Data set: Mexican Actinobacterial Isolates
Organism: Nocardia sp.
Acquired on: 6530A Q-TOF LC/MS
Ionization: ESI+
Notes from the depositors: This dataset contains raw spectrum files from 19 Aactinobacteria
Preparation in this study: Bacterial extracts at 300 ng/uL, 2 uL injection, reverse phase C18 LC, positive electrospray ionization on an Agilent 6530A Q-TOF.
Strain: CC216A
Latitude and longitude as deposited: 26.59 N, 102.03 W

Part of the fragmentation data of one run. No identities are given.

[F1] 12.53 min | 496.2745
72.044; 14
86.100; 63
100.039; 100
102.052; 7
110.092; 15
126.047; 11
132.100; 32
138.854; 3
140.071; 32
142.084; 12
155.116; 45
181.093; 15
183.077; 64
185.126; 64
203.133; 24
211.108; 6
213.143; 4
222.150; 6
268.152; 25
296.152; 12
296.181; 9
468.271; 8

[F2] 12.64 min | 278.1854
58.063; 100
84.317; 14
123.113; 20
145.047; 4

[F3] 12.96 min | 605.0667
196.973; 42
202.082; 20
240.987; 27
255.023; 14
268.985; 19
269.958; 10
286.983; 36
296.960; 13
299.993; 20
300.971; 16
306.051; 17
313.994; 82
314.992; 52
315.208; 8
318.003; 35
329.998; 58
341.994; 100
503.026; 13
505.016; 11
517.018; 12
543.061; 27
544.225; 31

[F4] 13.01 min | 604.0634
175.027; 7
183.979; 12
210.992; 30
256.996; 12
268.980; 38
271.964; 17
289.002; 15
298.981; 17
299.961; 12
300.975; 17
311.010; 8
314.005; 100
316.988; 17
329.997; 22
341.997; 79
365.023; 8
412.023; 35
423.985; 10
440.998; 18
513.002; 10
531.031; 9
547.045; 15

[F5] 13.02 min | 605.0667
239.003; 7
255.973; 13
268.966; 17
271.969; 23
281.007; 14
285.992; 10
287.969; 13
288.014; 10
296.964; 31
297.031; 7
297.969; 17
314.002; 100
315.011; 23
329.915; 17
329.986; 31
342.011; 32
343.006; 29
348.010; 9
457.019; 7
471.051; 7
473.962; 7
479.958; 12

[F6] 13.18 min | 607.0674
136.053; 23
229.969; 23
242.950; 12
273.980; 54
285.995; 17
297.964; 12
299.979; 15
302.002; 28
314.010; 70
316.001; 33
316.930; 26
317.005; 31
317.988; 9
328.996; 24
329.992; 26
330.996; 7
331.868; 11
332.000; 100
342.001; 7
343.992; 11
487.049; 36
520.007; 14

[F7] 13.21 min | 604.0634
185.124; 24
257.981; 18
258.076; 22
267.974; 21
269.977; 20
296.967; 55
298.972; 17
299.968; 25
313.983; 94
314.979; 17
316.999; 30
327.982; 20
328.992; 24
330.000; 74
341.994; 100
469.008; 18
484.023; 24
503.030; 23
516.993; 56
532.021; 20
540.007; 53
547.041; 71

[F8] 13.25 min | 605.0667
135.082; 20
263.983; 17
268.974; 27
269.982; 23
272.976; 19
281.990; 13
289.009; 16
296.967; 80
298.978; 22
302.976; 18
311.980; 31
313.999; 63
314.999; 43
315.987; 15
318.004; 16
329.997; 100
341.993; 41
472.952; 10
503.034; 12
512.026; 15
518.010; 11
547.064; 13

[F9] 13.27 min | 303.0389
67.051; 48
104.046; 53
170.079; 34
214.041; 35
215.049; 100
228.082; 60
229.021; 42
233.071; 22
240.980; 45
242.048; 26
243.033; 25
244.050; 64
258.067; 87
265.013; 61
271.036; 33
274.017; 31
276.096; 37
281.991; 27
287.014; 95
294.034; 20
296.965; 68
298.975; 48

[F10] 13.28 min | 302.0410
109.101; 45
130.048; 23
213.052; 57
215.055; 39
225.102; 43
226.076; 62
227.020; 55
228.073; 29
233.072; 51
242.032; 58
243.034; 38
244.058; 71
245.050; 49
246.063; 39
258.064; 100
264.024; 77
267.947; 73
268.016; 24
268.968; 32
269.977; 36
281.029; 34
294.967; 54

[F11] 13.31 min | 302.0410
67.050; 40
182.068; 39
187.037; 46
210.058; 30
217.042; 90
228.016; 28
233.022; 68
239.971; 29
243.025; 30
248.027; 66
251.009; 25
253.982; 48
258.068; 86
258.960; 26
260.128; 28
262.018; 100
266.026; 51
268.968; 43
282.980; 62
294.970; 72
295.008; 59
296.946; 33

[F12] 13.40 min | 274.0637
184.059; 16
210.063; 17
214.041; 25
241.034; 27
242.040; 61
243.059; 100
243.956; 11
243.999; 43

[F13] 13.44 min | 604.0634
210.994; 11
242.959; 13
255.960; 15
256.983; 26
270.962; 20
285.984; 17
296.975; 21
298.970; 12
313.998; 100
316.999; 47
341.998; 88
443.027; 13
453.972; 19
457.039; 18
471.044; 16
488.008; 12
488.995; 18
499.032; 10
503.012; 15
517.032; 28
546.040; 21
547.039; 17

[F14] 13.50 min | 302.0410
71.050; 36
150.969; 30
189.047; 23
199.083; 26
200.035; 80
202.012; 36
213.045; 39
233.030; 52
233.059; 48
243.054; 51
245.057; 28
248.036; 35
249.004; 85
258.062; 34
263.982; 22
266.973; 20
280.004; 30
286.025; 100
294.960; 53
297.972; 26
298.351; 27
298.977; 20

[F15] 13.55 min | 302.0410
105.043; 41
128.920; 36
168.071; 55
173.014; 68
203.103; 35
216.024; 53
226.060; 45
233.025; 29
243.045; 19
244.055; 27
253.972; 74
258.070; 24
261.056; 20
268.920; 26
270.956; 100
271.004; 38
273.116; 19
274.023; 59
281.993; 62
284.966; 70
294.970; 49
296.960; 52

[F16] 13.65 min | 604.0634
199.081; 21
268.984; 15
270.965; 47
271.971; 30
277.007; 5
284.964; 33
288.951; 15
288.983; 12
295.019; 6
296.958; 19
298.977; 18
299.992; 7
314.001; 82
342.003; 100
465.064; 7
472.094; 8
486.061; 9
502.514; 5
503.025; 35
532.010; 8
546.158; 5
547.071; 6

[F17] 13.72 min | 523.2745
86.095; 45
120.080; 100
130.083; 94
383.561; 8

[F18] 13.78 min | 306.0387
158.081; 40
165.874; 30
170.078; 49
210.074; 24
211.957; 28
215.038; 37
218.931; 29
231.056; 70
240.998; 31
244.052; 39
244.896; 25
245.053; 43
265.983; 27
276.069; 100
277.083; 37
277.274; 25
278.067; 50
286.820; 29
288.959; 28
300.966; 41
301.963; 65
302.985; 31

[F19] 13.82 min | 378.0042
242.012; 10
271.956; 15
298.977; 6
313.986; 100
331.995; 16
332.414; 2

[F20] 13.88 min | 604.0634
96.041; 21
213.041; 9
231.089; 28
270.945; 28
286.983; 22
301.973; 5
310.978; 17
314.005; 100
317.005; 16
329.997; 18
332.119; 32
342.180; 11
423.048; 32
484.018; 4
501.058; 14
503.020; 28
504.759; 8

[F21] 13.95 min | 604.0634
242.961; 46
244.975; 13
268.969; 39
271.957; 22
280.916; 10
285.963; 34
286.988; 5
299.141; 12
300.130; 11
305.342; 8
313.965; 85
314.946; 5
329.994; 11
341.995; 100
499.044; 9

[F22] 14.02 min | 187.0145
57.934; 73
95.083; 100
96.961; 47
143.993; 93
144.022; 41

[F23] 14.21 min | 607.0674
229.126; 16
256.006; 37
258.074; 32
287.018; 22
303.978; 14
314.988; 5
315.955; 19
317.004; 5
319.006; 16
331.997; 100
489.083; 13
544.324; 7

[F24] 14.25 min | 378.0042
117.041; 9
159.971; 2
243.952; 2
261.974; 5
265.982; 22
271.968; 2
280.164; 3
286.959; 6
296.948; 11
298.968; 8
313.981; 100
314.693; 4
314.887; 5
314.969; 3
329.328; 3
331.988; 30
332.890; 4
333.014; 11

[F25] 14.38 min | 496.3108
84.078; 9
86.095; 69
132.099; 17
142.080; 26
142.114; 14
169.125; 24
170.118; 26
185.128; 100
187.146; 9
203.143; 6
258.176; 17
277.171; 27
294.201; 13
322.989; 11
339.221; 14
357.272; 4
357.371; 15
368.754; 12
486.171; 19

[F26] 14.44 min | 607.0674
201.098; 50
216.032; 35
243.047; 35
256.008; 39
260.072; 5
265.977; 43
271.979; 9
282.731; 5
313.992; 84
314.387; 5
315.005; 11
317.018; 27
319.003; 63
320.003; 20
332.003; 100
332.067; 11
453.044; 41
514.076; 4

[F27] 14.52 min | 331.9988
59.051; 4
142.871; 19
197.081; 3
215.030; 13
229.957; 4
256.021; 6
262.965; 6
271.948; 7
285.951; 5
286.959; 4
286.998; 3
298.961; 100
300.965; 31
313.986; 97

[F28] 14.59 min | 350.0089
81.069; 55
145.050; 19
157.061; 2
202.102; 8
229.136; 6
258.978; 14
274.956; 2
275.059; 18
298.961; 67
312.996; 11
313.980; 86
314.297; 10
314.999; 8
331.998; 100

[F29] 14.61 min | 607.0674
258.065; 17
267.078; 31
269.990; 8
271.993; 55
274.959; 14
284.956; 21
298.961; 14
299.975; 24
302.011; 15
303.973; 7
313.982; 100
316.998; 48
319.004; 19
320.001; 55
320.960; 52
331.999; 87
344.991; 11
408.246; 19
474.982; 10
506.024; 12
521.045; 14
532.041; 16

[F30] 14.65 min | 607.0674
112.023; 13
242.035; 22
243.966; 20
262.796; 7
262.863; 5
273.764; 6
275.968; 23
289.987; 23
297.110; 7
298.959; 11
300.986; 9
302.003; 28
313.977; 19
314.736; 6
317.000; 66
317.742; 6
317.973; 9
319.008; 8
331.997; 100
458.018; 5
521.038; 7
534.020; 7

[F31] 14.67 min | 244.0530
55.051; 100
202.047; 14
229.028; 65

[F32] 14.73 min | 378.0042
113.112; 59
243.965; 11
292.685; 4
298.960; 53
300.974; 13
313.992; 79
331.997; 100
332.989; 2

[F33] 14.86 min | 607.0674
142.856; 17
229.010; 37
271.975; 20
274.006; 19
284.959; 39
292.014; 17
298.960; 25
299.975; 16
301.998; 22
313.987; 46
317.002; 100
317.999; 29
318.996; 15
320.003; 74
320.326; 14
332.010; 15
332.988; 22
412.027; 14
459.009; 14
506.027; 24
512.992; 13
521.072; 21

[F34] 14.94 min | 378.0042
57.932; 11
148.975; 29
242.002; 44
252.969; 22
270.968; 5
286.997; 18
297.960; 39
298.959; 5
313.986; 100
319.962; 22
331.986; 67
332.739; 10
333.031; 23
334.304; 11
336.989; 11

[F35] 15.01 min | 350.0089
229.953; 27
243.964; 4
244.969; 5
254.002; 7
270.964; 26
277.083; 11
281.018; 10
285.962; 4
298.965; 27
313.988; 100
317.964; 16
331.993; 42

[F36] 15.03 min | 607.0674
58.934; 35
145.044; 32
228.008; 76
257.000; 24
258.068; 31
259.984; 22
289.983; 51
298.962; 23
301.997; 31
313.989; 28
317.000; 83
317.997; 53
320.006; 100
332.003; 98
332.998; 72
345.010; 55
459.017; 34
475.049; 21
503.996; 34
506.030; 55
521.057; 18
547.018; 36

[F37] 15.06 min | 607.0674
149.970; 35
228.000; 15
257.010; 27
258.062; 17
266.977; 21
271.944; 10
274.969; 10
289.989; 63
301.989; 37
304.990; 23
313.991; 22
316.996; 100
318.996; 23
320.008; 39
331.992; 40
345.000; 11
406.104; 15
472.031; 11
501.982; 12
506.028; 17
517.016; 16
521.049; 16

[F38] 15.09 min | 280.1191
82.035; 10
196.062; 100
198.094; 22
232.026; 19
245.080; 5

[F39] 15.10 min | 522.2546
84.043; 37
84.078; 17
86.097; 21
100.038; 5
114.089; 32
138.091; 5
142.083; 29
145.056; 14
199.112; 20
227.106; 100
256.916; 4
312.188; 34
383.264; 6
498.417; 10

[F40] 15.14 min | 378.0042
243.010; 4
243.971; 5
257.976; 10
283.976; 11
298.957; 20
313.709; 5
313.991; 46
314.198; 4
314.252; 6
314.733; 6
331.995; 100
333.837; 2

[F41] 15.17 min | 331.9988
216.952; 45
241.992; 100
242.052; 8
243.954; 44
254.868; 24
261.962; 24
287.827; 13
313.993; 93

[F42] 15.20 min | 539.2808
86.091; 35
100.034; 29
130.083; 31
138.089; 32
181.090; 46
183.081; 36
199.106; 100
203.135; 36
227.106; 64
228.197; 17
258.148; 36
298.137; 26
312.190; 60
312.706; 11
329.179; 52
340.196; 16
395.220; 13
409.063; 10
409.167; 10
451.214; 13
494.247; 47
522.268; 28

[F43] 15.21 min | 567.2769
72.043; 17
84.042; 11
86.100; 28
99.043; 4
100.039; 100
126.053; 4
128.070; 9
142.089; 18
170.106; 21
172.060; 4
183.070; 11
185.129; 8
277.084; 23
278.087; 22
286.149; 6
314.175; 20
355.128; 7
426.188; 19
441.938; 6

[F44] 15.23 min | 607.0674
86.097; 6
226.121; 7
256.959; 9
258.059; 9
260.987; 5
269.008; 7
291.055; 7
299.969; 14
301.992; 8
304.978; 11
313.986; 25
317.006; 100
317.978; 15
318.993; 8
319.995; 26
329.071; 6
332.003; 9
332.999; 17
345.008; 21
506.034; 12
521.042; 7
577.064; 7

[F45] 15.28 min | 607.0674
80.049; 15
231.058; 17
242.999; 17
243.037; 14
258.067; 35
269.017; 59
286.008; 15
286.973; 24
289.987; 24
299.965; 19
313.990; 58
317.000; 66
320.019; 19
331.997; 65
334.000; 20
344.997; 100
424.060; 28
459.020; 25
506.030; 14
521.049; 41
547.002; 14
562.028; 12

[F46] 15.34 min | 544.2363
170.128; 4
211.137; 11
249.088; 9
318.330; 2
359.938; 2
360.115; 13
378.113; 10
431.148; 12
431.854; 2
533.266; 2
544.237; 100

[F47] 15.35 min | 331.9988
265.994; 20
271.947; 27
297.969; 4
298.971; 30
314.004; 100
332.002; 31

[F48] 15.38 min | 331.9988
199.068; 4
199.981; 7
252.008; 33
261.966; 12
267.920; 6
270.969; 19
272.704; 3
296.960; 2
298.957; 10
299.965; 8
300.973; 3
301.009; 3
304.319; 4
313.983; 100
314.175; 4
314.977; 3
316.085; 4
316.834; 4
331.996; 11

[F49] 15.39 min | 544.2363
318.159; 3
343.758; 11
345.059; 6
360.118; 71
387.158; 20
430.020; 2
431.162; 33
444.177; 7
544.238; 100

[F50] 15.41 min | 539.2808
72.042; 21
100.038; 36
138.080; 28
199.102; 41
203.143; 10
227.103; 66
243.133; 28
258.130; 5
270.132; 6
298.138; 13
312.198; 100
330.347; 11
338.127; 20
338.336; 4
338.823; 7
381.187; 17
383.226; 29
409.170; 55
423.219; 26
423.792; 7
494.250; 35
522.269; 17

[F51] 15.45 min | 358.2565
84.082; 13
102.085; 10
258.177; 100
284.175; 25

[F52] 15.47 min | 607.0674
169.093; 23
233.806; 13
240.028; 14
244.961; 26
258.066; 50
259.039; 14
269.015; 10
270.970; 15
284.954; 20
286.977; 8
301.995; 23
312.980; 32
315.983; 23
317.001; 43
317.979; 18
331.997; 100
333.170; 7
344.985; 30
463.474; 9
476.092; 27
506.017; 10
517.025; 34

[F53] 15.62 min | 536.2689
72.041; 100
86.094; 49
100.039; 33
257.876; 4
258.149; 44
289.060; 10
308.146; 95

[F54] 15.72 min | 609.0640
103.051; 46
120.090; 5
160.068; 51
202.083; 16
243.043; 6
269.997; 22
273.950; 13
298.954; 25
303.967; 28
314.953; 17
315.990; 42
321.002; 34
332.006; 100
333.986; 8
350.085; 27
369.237; 8
387.094; 25
448.183; 7

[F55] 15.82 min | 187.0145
136.485; 100
143.494; 5

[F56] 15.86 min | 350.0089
258.941; 10
265.980; 26
285.984; 44
286.976; 19
298.966; 24
313.998; 56
331.993; 100

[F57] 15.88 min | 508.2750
70.063; 79
72.003; 17
98.949; 12
136.080; 9
180.096; 60
181.087; 19
199.108; 84
227.106; 82
234.162; 31
298.136; 100
300.194; 21
312.185; 58
312.257; 4
324.161; 28
328.110; 9
340.187; 47
411.219; 21
434.957; 10
437.230; 17

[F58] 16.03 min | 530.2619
185.118; 33
282.793; 18
346.142; 6
347.167; 3
417.176; 17
417.242; 7
525.419; 4
530.255; 100

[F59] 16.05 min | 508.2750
86.093; 8
98.093; 45
124.110; 24
142.083; 17
157.129; 29
183.105; 15
185.131; 6
186.067; 13
199.104; 100
227.104; 23
298.133; 41
299.210; 4
312.187; 40
313.822; 10
340.181; 30
383.218; 20
384.796; 6
411.207; 27
433.225; 11
437.225; 11
438.205; 3

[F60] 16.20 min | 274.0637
83.953; 23
186.857; 65
200.017; 48
210.066; 100
211.075; 57
226.125; 19
274.060; 86
